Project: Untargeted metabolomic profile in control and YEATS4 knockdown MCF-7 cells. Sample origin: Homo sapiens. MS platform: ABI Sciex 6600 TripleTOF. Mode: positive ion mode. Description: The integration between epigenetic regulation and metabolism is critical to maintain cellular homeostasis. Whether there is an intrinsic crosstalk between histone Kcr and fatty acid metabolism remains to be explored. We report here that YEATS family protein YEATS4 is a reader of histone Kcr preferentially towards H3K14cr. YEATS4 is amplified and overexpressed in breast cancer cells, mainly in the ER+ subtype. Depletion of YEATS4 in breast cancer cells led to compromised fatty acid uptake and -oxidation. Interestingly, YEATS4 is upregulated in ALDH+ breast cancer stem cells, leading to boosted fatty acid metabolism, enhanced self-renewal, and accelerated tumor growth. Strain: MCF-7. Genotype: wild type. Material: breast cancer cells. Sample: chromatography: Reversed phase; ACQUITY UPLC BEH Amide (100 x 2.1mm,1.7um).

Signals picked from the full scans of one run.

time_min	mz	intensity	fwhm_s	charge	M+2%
4.63	753.407	2.6e3	3	-	-
4.63	288.108	2.2e3	3	-	-
4.63	287.124	2.2e3	4	-	-
4.63	378.032	1.7e3	2	-	-
4.63	381.118	1.6e3	4	-	-
4.63	302.043	1.6e3	2	-	-
4.63	117.060	1.5e3	3	-	-
4.64	401.118	1.2e4	3	-	-
4.64	337.120	1.2e4	2	-	-
4.64	121.068	7.9e3	3	-	-
4.64	175.125	4.9e3	8	-	-
4.64	77.040	4.2e3	4	-	-
4.64	583.332	3.1e3	3	-	-
4.64	281.060	3.0e3	4	1	-
4.64	107.052	3.0e3	4	-	-
4.64	599.305	1.4e3	3	-	-
4.66	187.043	1.4e4	3	-	-
4.66	216.062	1.3e4	8	-	-
4.66	273.123	1.0e4	5	-	-
4.66	406.073	7.5e3	3	-	-
4.66	342.076	5.8e3	2	-	-
4.66	246.153	4.1e3	4	-	-
4.66	156.039	3.6e3	9	-	-
4.66	359.137	1.9e3	7	-	-
4.66	224.991	1.9e3	3	-	-
4.66	363.103	1.6e3	7	-	-
4.67	452.081	1.0e4	3	-	-
4.67	209.028	6.7e3	4	-	-
4.67	299.103	5.2e3	3	-	-
4.67	168.002	4.9e3	3	-	-
4.67	212.048	4.4e3	3	-	-
4.67	293.023	4.3e3	4	-	-
4.67	366.179	2.5e3	3	-	-
4.67	399.158	1.9e3	5	-	-
4.67	298.053	1.8e3	3	-	-
4.67	517.085	1.7e3	3	-	-
4.67	440.119	1.5e3	3	-	-
4.67	628.298	1.3e3	3	-	-
4.68	202.079	7.5e3	3	-	-
4.68	83.012	2.6e3	6	-	-
4.68	423.237	1.8e3	5	-	-
4.68	645.309	1.6e3	4	-	-
4.68	246.038	1.4e3	3	-	-
4.69	303.098	1.2e4	4	-	-
4.69	276.191	9.2e3	3	-	-
4.69	401.255	7.8e3	5	-	-
4.69	367.096	5.6e3	3	-	-
4.69	106.052	4.1e3	3	-	-
4.69	197.066	4.0e3	9	-	-
4.69	201.093	3.8e3	3	-	-
4.69	250.089	3.4e3	2	-	-
4.69	121.087	2.8e3	8	-	-
4.69	186.014	2.7e3	3	-	-
4.69	383.205	1.6e3	3	-	-
4.71	180.108	5.4e3	4	-	-
4.71	287.138	3.4e3	6	-	-
4.71	314.034	2.5e3	11	-	-
4.72	166.091	1.3e4	5	-	-
4.72	245.159	5.9e3	3	-	-
4.72	208.070	3.7e3	4	-	-
4.72	238.046	2.9e3	10	-	-
4.72	152.075	2.3e3	13	-	-
4.72	357.227	1.6e3	4	-	-
4.75	214.961	2.4e3	7	-	-
4.75	248.035	1.8e3	6	-	-
4.75	252.062	1.6e3	7	-	-
4.76	124.028	5.9e3	6	-	-
4.76	226.114	5.3e3	5	-	-
4.76	167.037	3.5e3	3	-	-
4.76	279.170	3.5e3	3	-	-
4.76	211.083	2.6e3	8	-	-
4.76	371.330	2.3e3	23	-	-
4.76	664.140	1.6e3	8	-	-
4.76	329.018	1.5e3	5	-	-
4.77	444.286	6.3e3	3	-	-
4.77	538.183	2.2e3	4	1	-
4.77	338.979	1.4e3	6	-	-
4.77	60.082	1.4e3	5	-	-
4.78	347.206	2.5e3	5	-	-
4.78	351.136	2.1e3	6	-	-
4.78	359.102	2.1e3	3	-	-
4.78	172.950	1.4e3	7	-	-
4.78	130.936	1.3e3	6	-	-
4.79	214.101	1.6e3	6	-	-
4.79	202.051	1.6e3	7	-	-
4.79	229.040	1.3e3	5	-	-
4.79	685.228	1.3e3	6	1	-
4.80	141.070	1.1e4	7	-	-
4.80	122.074	5.1e3	6	-	-
4.80	281.065	1.5e3	4	-	-
4.80	152.059	1.4e3	8	-	-
4.81	229.162	7.7e3	4	-	-
4.81	231.107	4.8e3	3	-	-
4.81	215.145	3.7e3	2	-	-
4.81	183.092	2.8e3	10	-	-
4.81	208.177	2.2e3	9	-	-
4.81	610.209	2.0e3	6	-	-
4.81	250.995	1.9e3	4	-	-
4.81	219.150	1.8e3	7	-	-
4.81	327.020	1.6e3	3	-	-
4.81	167.094	1.4e3	3	-	-
4.81	359.138	1.4e3	8	-	-
4.82	170.068	1.3e4	6	1	-
4.82	130.090	3.4e3	3	-	-
4.82	254.173	1.8e3	3	-	-
4.83	160.113	5.5e3	3	-	-
4.83	634.392	1.9e3	4	-	-
4.83	405.213	1.3e3	2	-	-
4.84	373.224	2.1e3	7	-	-
4.84	303.079	1.8e3	7	-	-
4.84	322.199	1.5e3	4	-	-
4.85	406.142	1.1e4	3	1	-
4.85	326.624	5.7e3	2	-	-
4.85	499.227	5.3e3	3	1	9
4.85	537.177	5.1e3	3	-	-
4.85	291.073	4.9e3	3	-	-
4.85	192.582	4.8e3	3	-	-
4.85	271.106	4.7e3	7	1	-
4.85	422.108	4.5e3	3	1	-
4.85	198.067	3.9e3	5	1	-
4.85	329.114	3.9e3	3	1	-
4.85	450.172	3.2e3	3	1	-
4.85	559.158	3.2e3	3	1	-
4.85	269.592	3.1e3	3	-	-
4.85	261.102	3.0e3	2	-	-
4.85	138.056	2.9e3	4	-	-
4.85	287.102	2.8e3	3	-	-
4.85	253.112	2.8e3	3	-	-
4.85	386.173	2.4e3	4	-	-
4.85	318.636	1.9e3	3	-	-
4.85	313.136	1.8e3	3	-	-
4.85	652.245	1.6e3	3	-	-
4.85	69.859	1.5e3	8	-	-
4.85	472.157	1.5e3	5	1	-
4.85	543.181	1.4e3	3	1	-
4.85	351.098	1.3e3	4	-	-
4.85	337.615	1.3e3	3	-	-
4.85	345.600	1.3e3	2	-	-
4.86	68.051	1.3e4	8	1	-
4.86	335.105	2.8e3	6	1	-
4.86	115.725	2.6e3	8	-	-
4.86	428.124	2.3e3	3	1	-
4.86	236.029	2.3e3	7	-	-
4.86	154.022	2.1e3	3	-	-
4.86	81.047	2.0e3	7	-	-
4.86	195.051	1.8e3	5	-	-
4.86	636.267	1.7e3	3	1	-
4.87	390.164	2.6e3	4	-	-
4.87	98.062	1.9e3	6	-	-
4.88	457.181	1.4e3	3	-	-
4.89	211.076	1.1e4	3	-	-
4.89	174.129	9.1e3	3	-	-
4.89	172.066	8.3e3	3	-	-
4.89	304.162	7.4e3	3	-	-
4.89	84.046	4.6e3	3	-	-
4.89	342.111	3.3e3	3	-	-
4.91	123.047	4.1e3	5	-	-
4.91	106.089	2.0e3	5	-	-
4.91	481.133	1.7e3	6	-	-
4.91	255.154	1.5e3	5	-	-
4.92	300.132	1.2e4	3	1	-
4.92	215.146	3.4e3	5	-	-
4.92	302.182	1.5e3	4	1	-
4.92	276.136	1.4e3	3	-	-
4.93	366.064	4.6e3	6	-	-
4.93	110.074	3.0e3	5	-	-
4.93	156.082	2.7e3	5	-	-
4.94	338.089	4.4e3	3	-	-
4.94	213.131	4.0e3	5	-	-
4.94	250.994	3.1e3	3	-	-
4.94	158.050	2.0e3	3	-	-
4.94	348.183	1.9e3	3	-	-
4.94	606.358	1.5e3	3	1	-
4.94	375.113	1.4e3	6	1	-
4.95	102.094	7.1e3	13	-	-
4.96	184.079	4.7e3	4	-	-
4.97	152.075	2.0e3	6	-	-
4.97	169.102	1.5e3	3	-	-
4.98	227.147	2.9e3	2	-	-
5.00	160.906	4.4e3	17	-	-
5.00	298.827	1.5e3	6	-	-
5.02	414.761	9.4e3	9	-	-
5.02	514.722	7.5e3	9	-	-
5.02	614.687	3.9e3	4	-	-
5.02	596.704	1.8e3	9	-	-
5.02	914.578	1.8e3	9	-	-
5.02	615.682	1.8e3	9	-	-
5.02	716.643	1.7e3	9	-	-
5.02	638.728	1.6e3	9	-	-
5.02	565.698	1.3e3	9	-	-
5.03	286.117	5.5e3	4	-	-
5.03	294.940	4.6e3	11	-	-
5.03	846.617	1.7e3	8	1	70
5.03	816.611	1.6e3	6	-	-
5.03	645.684	1.5e3	4	-	-
5.03	295.960	1.5e3	9	-	-
5.05	392.921	7.1e3	7	1	25
5.05	430.811	4.7e3	6	-	-
5.05	258.002	4.0e3	6	-	-
5.05	774.673	3.2e3	8	-	-
5.05	864.360	2.7e3	3	-	-
5.05	648.680	2.3e3	7	-	-
5.05	432.859	2.2e3	11	-	-
5.05	552.694	2.1e3	11	-	-
5.05	744.662	1.6e3	6	-	-
5.05	278.962	1.5e3	10	-	-
5.05	533.703	1.4e3	8	-	-
5.05	593.728	1.3e3	4	-	-
5.05	640.729	1.3e3	8	-	-
5.05	345.940	1.3e3	5	-	-
5.05	843.641	1.3e3	5	-	-
5.05	675.708	1.3e3	7	-	-
5.06	472.807	1.3e4	5	1	-
5.06	570.786	1.1e4	6	1	-
5.06	528.869	9.8e3	3	-	-
5.06	194.005	9.2e3	4	-	-
5.06	572.767	8.7e3	6	1	-
5.06	474.785	7.9e3	7	1	-
5.06	574.747	7.6e3	7	1	-
5.06	180.877	7.4e3	7	-	-
5.06	670.750	6.4e3	5	1	101
5.06	526.792	5.8e3	5	-	-
5.06	674.713	5.5e3	7	-	-
5.06	610.727	5.3e3	6	-	-
5.06	179.989	5.2e3	3	-	-
5.06	96.930	5.0e3	9	-	-
5.06	289.970	4.6e3	4	-	-
5.06	768.733	4.4e3	5	1	-
5.06	766.752	4.2e3	4	1	-
5.06	812.637	4.1e3	5	-	-
5.06	612.705	4.0e3	7	1	-
5.06	291.987	3.5e3	3	-	-
5.06	387.952	3.4e3	4	-	-
5.06	712.669	3.3e3	6	-	-
5.06	225.978	3.2e3	4	-	-
5.06	814.622	3.0e3	6	-	-
5.06	389.966	2.9e3	3	-	-
5.06	630.812	2.7e3	5	-	-
5.06	966.672	2.6e3	5	-	-
5.06	968.660	2.6e3	4	-	-
5.06	628.828	2.5e3	4	-	-
5.06	870.682	2.4e3	4	-	-
5.06	906.646	2.4e3	6	1	-
5.06	876.617	2.1e3	8	-	-
5.06	912.600	2.1e3	7	-	-
5.06	872.661	2.1e3	6	-	-
5.06	218.951	2.0e3	4	-	-
5.06	1070.609	2.0e3	5	-	-
5.06	746.658	2.0e3	6	-	-
5.06	1064.655	2.0e3	4	-	-
5.06	874.638	2.0e3	7	-	-
5.06	642.722	1.8e3	4	-	-
5.06	515.724	1.8e3	8	-	-
5.06	764.769	1.8e3	4	-	-
5.06	741.692	1.8e3	3	-	-
5.06	663.680	1.8e3	6	-	-
5.06	742.689	1.8e3	4	-	-
5.06	709.701	1.7e3	4	-	-
5.06	196.003	1.7e3	4	-	-
5.06	634.768	1.7e3	6	-	-
5.06	316.931	1.7e3	4	-	-
5.06	840.665	1.6e3	3	-	-
5.06	388.876	1.6e3	4	-	-
5.06	940.631	1.6e3	3	-	-
5.06	208.021	1.6e3	4	-	-
5.06	866.707	1.6e3	5	-	-
5.06	641.736	1.5e3	3	-	-
5.06	792.667	1.5e3	3	1	-
5.06	790.686	1.5e3	4	-	-
5.06	740.696	1.5e3	4	-	-
5.06	690.721	1.5e3	3	-	-
5.06	563.713	1.4e3	4	-	-
5.06	644.705	1.4e3	6	-	-
5.06	1168.588	1.4e3	5	-	-
5.06	1010.581	1.4e3	6	-	-
5.06	1072.592	1.4e3	4	-	-
5.06	713.662	1.4e3	6	-	-
5.06	760.674	1.4e3	5	-	-
5.06	660.709	1.4e3	6	-	-
5.06	974.613	1.4e3	9	-	-
5.06	176.346	1.3e3	7	-	-
5.06	1074.572	1.3e3	7	-	-
5.06	944.599	1.3e3	7	-	-
5.06	1004.636	1.3e3	5	-	-
5.07	292.893	1.2e4	4	-	-
5.07	428.813	1.2e4	5	-	-
5.07	376.803	9.4e3	9	-	-
5.07	510.762	7.6e3	5	1	-
5.07	194.912	7.4e3	4	-	-
5.07	668.768	7.0e3	4	1	-
5.07	791.285	6.7e3	2	-	-
5.07	608.743	6.5e3	5	1	-
5.07	666.789	6.2e3	4	-	-
5.07	476.764	6.2e3	9	-	-
5.07	486.856	5.7e3	5	-	-
5.07	626.851	4.9e3	3	-	-
5.07	770.715	4.8e3	6	1	-
5.07	772.694	4.8e3	6	1	-
5.07	810.653	4.7e3	6	-	-
5.07	710.691	4.5e3	6	-	-
5.07	584.839	4.4e3	4	-	-
5.07	806.691	3.7e3	4	-	-
5.07	706.725	3.5e3	5	-	-
5.07	910.615	3.1e3	6	1	-
5.07	624.774	3.0e3	4	-	-
5.07	478.762	2.9e3	9	-	-
5.07	586.836	2.8e3	3	-	-
5.07	488.854	2.8e3	4	-	-
5.07	566.731	2.6e3	6	-	-
5.07	868.696	2.5e3	6	1	-
5.07	238.924	2.5e3	4	-	-
5.07	1066.642	2.5e3	4	-	-
5.07	611.719	2.3e3	4	-	-
5.07	970.640	2.2e3	6	-	-
5.07	632.793	2.1e3	5	-	-
5.07	650.672	2.1e3	6	-	-
5.07	904.672	2.1e3	4	-	-
5.07	662.700	1.9e3	4	-	-
5.07	1068.629	1.9e3	4	-	-
5.07	809.668	1.9e3	3	-	-
5.07	964.695	1.9e3	4	-	-
5.07	691.715	1.7e3	3	-	-
5.07	317.127	1.7e3	19	-	-
5.07	811.646	1.6e3	5	-	-
5.07	750.627	1.6e3	8	-	-
5.07	692.704	1.5e3	4	-	-
5.07	693.693	1.5e3	4	-	-
5.07	594.725	1.5e3	4	-	-
5.07	156.047	1.4e3	9	-	-
5.07	1164.624	1.4e3	3	-	-
5.07	711.684	1.4e3	5	-	-
5.07	842.647	1.4e3	6	-	-
5.07	1106.590	1.4e3	6	-	-
5.07	722.759	1.3e3	3	-	-
5.07	636.750	1.3e3	7	-	-
5.07	652.655	1.3e3	7	-	-
5.07	1104.604	1.3e3	4	-	-
5.07	490.902	1.3e3	6	-	-
5.07	859.649	1.3e3	3	-	-
5.07	780.641	1.3e3	4	-	-
5.08	416.759	4.6e3	9	-	-
5.08	550.698	2.8e3	8	-	-
5.08	468.750	2.4e3	7	-	-
5.08	908.629	2.4e3	7	1	-
5.08	534.700	1.9e3	6	-	-
5.08	748.648	1.8e3	6	-	-
5.08	595.708	1.6e3	8	-	-
5.08	580.720	1.4e3	9	-	-
5.09	276.842	8.8e3	9	-	-
5.09	617.388	7.4e3	5	1	-
5.09	655.345	7.2e3	3	1	-
5.09	370.769	5.2e3	9	-	-
5.09	452.718	4.3e3	9	-	-
5.09	378.801	3.8e3	9	-	-
5.09	350.910	3.6e3	11	-	-
5.09	278.840	3.1e3	9	-	-
5.09	454.716	2.5e3	9	-	-
5.09	616.682	2.4e3	9	-	-
5.09	318.796	2.4e3	9	-	-
5.09	695.668	2.0e3	8	-	-
5.09	645.690	2.0e3	4	-	-
5.09	745.652	1.9e3	6	-	-
5.09	590.635	1.4e3	8	-	-
5.09	715.645	1.4e3	8	-	-
5.09	946.580	1.3e3	9	-	-
5.10	576.725	1.1e4	9	1	46
5.10	676.690	5.6e3	9	1	59
5.10	776.650	4.3e3	3	1	63
5.10	516.719	3.7e3	9	-	-
5.10	84.913	3.7e3	8	-	-
5.10	696.665	2.2e3	4	-	-
5.10	816.603	2.2e3	9	-	-
5.10	646.686	2.1e3	9	-	-
5.10	878.606	1.6e3	9	1	-
5.10	665.663	1.5e3	9	-	-
5.10	796.631	1.5e3	8	1	-
5.10	795.632	1.5e3	8	-	-
5.10	647.681	1.3e3	9	-	-
5.12	86.911	1.6e3	9	-	-
5.12	298.824	1.6e3	16	-	-
5.12	252.928	1.4e3	17	-	-
5.13	214.137	2.8e3	7	-	-
5.14	218.147	7.6e3	4	1	-
5.14	204.131	6.8e3	16	-	-
5.14	192.108	1.7e3	4	-	-
5.16	168.082	3.8e3	5	-	-
5.16	228.106	2.9e3	3	-	-
5.16	713.268	2.0e3	3	2	-
5.16	798.324	1.9e3	3	2	-
5.16	95.063	1.7e3	7	-	-
5.18	516.336	1.1e4	4	1	-
5.18	555.095	2.3e3	3	-	-
5.18	144.070	1.4e3	3	-	-
5.18	143.086	1.3e3	9	-	-
5.19	258.119	3.0e3	3	-	-
5.19	296.076	2.8e3	3	-	-
5.19	76.041	2.2e3	4	-	-
5.19	166.091	2.2e3	8	-	-
5.19	100.042	1.5e3	3	-	-
5.20	217.126	9.2e3	5	-	-
